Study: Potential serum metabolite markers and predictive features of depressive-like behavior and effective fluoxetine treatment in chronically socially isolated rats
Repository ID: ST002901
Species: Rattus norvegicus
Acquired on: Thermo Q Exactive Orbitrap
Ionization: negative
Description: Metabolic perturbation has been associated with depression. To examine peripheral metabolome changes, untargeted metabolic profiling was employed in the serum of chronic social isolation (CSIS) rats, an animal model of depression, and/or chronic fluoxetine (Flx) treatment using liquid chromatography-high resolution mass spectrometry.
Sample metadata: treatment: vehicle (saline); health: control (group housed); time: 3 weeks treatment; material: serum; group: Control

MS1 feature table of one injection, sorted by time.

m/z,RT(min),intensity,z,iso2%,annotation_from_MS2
530.3022,9.31,2.5e7,1,30,
197.8087,9.31,1.7e7,-,-,
195.8116,9.31,1.3e7,-,-,
199.8057,9.31,7.3e6,-,-,
554.3019,9.31,4.4e6,1,29,
175.0256,9.31,3.1e6,1,-,
528.2861,9.31,2.3e6,1,-,
516.2860,9.31,2.1e6,1,33,
201.8028,9.31,1.5e6,-,-,
512.2990,9.31,1.3e6,1,6,LPC 14:0; C22H46NO7P [M+HCOO]-
170.9978,9.31,1.2e6,-,-,
193.8163,9.31,8.1e5,-,-,
556.3178,9.31,6.7e5,1,27,
160.8431,9.37,9.5e6,-,-,
502.2706,9.37,3.2e6,1,30,C22H46NO7P [M+Cl]-
87.0093,9.37,2.2e6,-,-,
558.3334,9.37,1.5e6,1,36,
132.8691,9.37,8.7e5,-,-,
162.8401,9.42,1.3e7,-,-,
217.0482,9.42,3.4e6,-,-,
219.0457,9.42,1.1e6,-,-,
278.0547,9.47,6.9e6,-,-,
143.0357,9.53,1.2e6,1,-,
215.0336,9.58,6.1e8,1,33,
225.0620,9.58,5.5e7,1,2,
179.0570,9.58,4.5e7,1,1,
119.0363,9.58,5.1e6,1,-,
71.0139,9.58,5.0e6,1,-,
395.0961,9.58,4.5e6,1,31,
217.0194,9.58,1.5e6,-,-,
89.0250,9.64,4.6e7,-,-,
161.0466,9.64,5.3e6,1,-,
113.0258,9.64,4.9e6,1,-,
164.8370,9.64,4.3e6,-,-,
71.0139,9.64,4.3e6,1,-,
259.1297,9.64,3.7e6,1,-,
215.0251,9.64,3.4e6,-,-,
101.0254,9.64,3.3e6,1,-,
87.0093,9.64,3.3e6,-,-,
165.0348,9.64,1.8e6,-,-,
497.0757,9.64,1.7e6,1,-,
217.0216,9.64,1.3e6,-,-,
149.0466,9.64,1.2e6,-,-,C5H9O5-
116.0731,9.64,1.1e6,-,-,
269.0879,9.64,1.0e6,-,-,
131.0362,9.64,9.7e5,-,-,
248.0342,9.64,9.5e5,2,-,
215.0166,9.64,8.8e5,-,-,
289.0693,9.64,6.5e5,-,-,
70.9461,9.69,8.9e5,-,-,
92.9288,9.69,7.7e5,-,-,
133.0155,9.69,6.6e5,-,-,
87.9732,9.74,1.2e6,-,-,
245.0436,9.74,1.1e6,-,-,
192.0807,9.74,9.5e5,-,-,
72.9433,9.79,1.7e6,-,-,
301.9826,9.85,1.0e6,-,-,
462.9894,9.85,9.2e5,1,69,
354.9860,9.85,8.2e5,-,-,
303.9796,9.85,8.1e5,-,-,
356.9829,9.85,7.1e5,-,-,
89.0251,9.91,2.5e7,-,-,
89.9703,9.91,1.4e6,-,-,
329.4828,9.91,8.1e5,-,-,
330.4815,9.91,6.2e5,-,-,
160.8431,9.96,2.5e7,1,95,
70.9462,9.96,3.6e6,-,-,
142.9741,9.96,3.5e6,-,-,
140.9772,9.96,3.4e6,-,-,
195.9769,9.96,3.4e6,-,-,
193.9798,9.96,2.7e6,-,-,
87.9733,9.96,2.2e6,-,-,
197.9739,9.96,1.9e6,-,-,
136.8928,9.96,1.7e6,-,-,
61.9883,9.96,1.3e6,-,-,
144.9711,9.96,1.1e6,-,-,
248.9796,9.96,1.0e6,-,-,
125.9477,9.96,7.1e5,-,-,
123.9506,9.96,6.9e5,-,-,
134.8960,10.01,1.1e7,-,-,
197.8087,10.01,1.1e7,-,-,
164.8371,10.01,8.9e6,-,-,
195.8116,10.01,8.2e6,1,-,
199.8058,10.01,4.9e6,-,-,
262.0136,10.01,1.8e6,2,-,
158.8478,10.01,1.7e6,-,-,
153.8697,10.01,1.5e6,-,-,
201.8029,10.01,1.0e6,-,-,
155.8668,10.01,9.1e5,-,-,
525.0343,10.01,9.0e5,1,-,
82.9724,10.01,8.6e5,-,-,
166.8339,10.01,8.3e5,-,-,
215.0336,10.06,3.6e8,1,33,
152.0495,10.06,1.0e7,-,-,
154.0466,10.06,3.5e6,-,-,
180.0675,10.06,2.9e6,1,-,
61.9882,10.06,2.2e6,-,-,
80.9753,10.06,1.9e6,-,-,
126.9372,10.06,1.6e6,-,-,
128.9343,10.06,8.9e5,-,-,
217.0194,10.06,8.8e5,-,-,
217.0217,10.06,6.9e5,-,-,
213.0177,10.06,6.6e5,-,-,
131.0361,10.12,2.3e6,1,-,
360.1301,10.12,2.1e6,1,-,
162.0783,10.12,1.8e6,-,-,
215.0421,10.12,1.5e6,-,-,
395.0960,10.12,1.2e6,-,-,
332.1118,10.12,1.0e6,-,-,
172.0182,10.12,9.1e5,-,-,
215.0476,10.12,8.1e5,-,-,
225.0622,10.17,2.2e8,1,2,
179.0571,10.17,1.6e8,1,1,
89.0250,10.17,7.6e7,1,1,
113.0258,10.17,1.9e7,1,1,
161.0466,10.17,1.8e7,1,-,
119.0363,10.17,1.7e7,1,-,
101.0254,10.17,1.2e7,1,-,
143.0361,10.17,1.0e7,-,-,
87.0093,10.17,5.4e6,-,-,
269.0878,10.17,4.8e6,1,-,
149.0466,10.17,3.1e6,1,-,
85.0300,10.17,2.0e6,-,-,
92.0352,10.17,1.1e6,-,-,
95.0147,10.17,9.5e5,-,-,
294.1191,10.17,9.4e5,-,-,
165.0413,10.17,8.7e5,-,-,
177.0413,10.22,1.4e6,-,-,
207.0516,10.22,1.2e6,1,-,
223.0464,10.22,1.2e6,-,-,
133.0155,10.28,3.9e6,1,-,
175.0257,10.28,3.7e6,1,-,
275.0540,10.28,2.1e6,-,-,
147.0311,10.28,1.2e6,1,-,C5H7O5-
75.0090,10.28,1.1e6,-,-,
114.0574,10.28,1.1e6,-,-,
231.9319,10.28,8.4e5,-,-,
242.0523,10.28,7.8e5,-,-,
135.0312,10.33,1.0e7,1,-,
197.8087,10.39,6.1e6,-,-,
195.8117,10.39,4.8e6,-,-,
199.8058,10.39,3.0e6,-,-,
87.0094,10.39,2.8e6,-,-,
255.8224,10.44,1.5e6,-,-,
257.8195,10.44,1.4e6,-,-,
92.0352,10.44,1.0e6,-,-,
116.9299,10.44,6.9e5,-,-,
243.9681,10.50,8.4e5,-,-,
144.9245,10.50,7.3e5,-,-,
115.9220,10.50,6.2e5,-,-,
89.0250,10.55,4.2e7,-,-,
87.0094,10.55,2.2e6,-,-,
172.9866,10.66,9.6e5,1,8,
118.9321,10.66,8.8e5,-,-,
128.9610,10.72,9.2e7,1,8,
296.8823,10.72,1.5e7,1,21,
380.8439,10.72,1.4e7,1,27,
464.8050,10.72,9.7e6,1,36,
548.7662,10.72,7.4e6,1,44,
212.9216,10.72,7.2e6,1,15,
632.7282,10.72,4.7e6,-,-,
716.6898,10.72,3.4e6,-,-,
800.6513,10.72,2.4e6,-,-,
634.7264,10.72,2.4e6,-,-,
718.6882,10.72,2.2e6,-,-,
802.6496,10.72,1.6e6,-,-,
89.0251,10.88,3.3e7,-,-,
206.1040,10.88,5.4e6,1,1,
91.0043,10.88,1.8e6,-,-,
87.0096,10.88,1.7e6,-,-,
146.0834,10.88,1.2e6,1,-,
92.0352,10.94,9.8e5,-,-,
245.1256,10.94,7.3e5,-,-,C9H17N4O4-
75.0089,10.94,7.3e5,-,-,
187.1096,10.99,6.7e5,-,-,
135.0312,11.10,8.1e6,1,-,
165.0413,11.10,2.1e6,-,-,
124.0086,11.15,1.2e8,1,5,
89.0250,11.15,3.4e7,-,-,
191.9956,11.21,2.4e7,-,-,
259.9819,11.21,7.3e6,-,-,
338.9912,11.21,1.8e6,-,-,
157.0128,11.26,2.4e6,-,-,
112.9903,11.26,1.1e6,-,-,
102.9580,11.26,8.0e5,-,-,
112.9871,11.31,2.1e8,1,1,
316.9479,11.31,6.6e7,1,2,
248.9607,11.31,6.2e7,1,2,
384.9356,11.31,5.1e7,1,2,
452.9231,11.31,4.6e7,1,3,
180.9740,11.31,4.2e7,1,1,
520.9102,11.31,3.7e7,1,3,
588.8979,11.31,3.3e7,1,4,
656.8856,11.31,2.5e7,1,3,
186.0391,11.31,1.3e7,1,-,
118.0523,11.31,9.3e6,1,-,
390.0007,11.31,4.2e6,-,-,
322.0132,11.31,4.2e6,-,-,
457.9881,11.31,3.7e6,-,-,
525.9753,11.31,3.4e6,-,-,
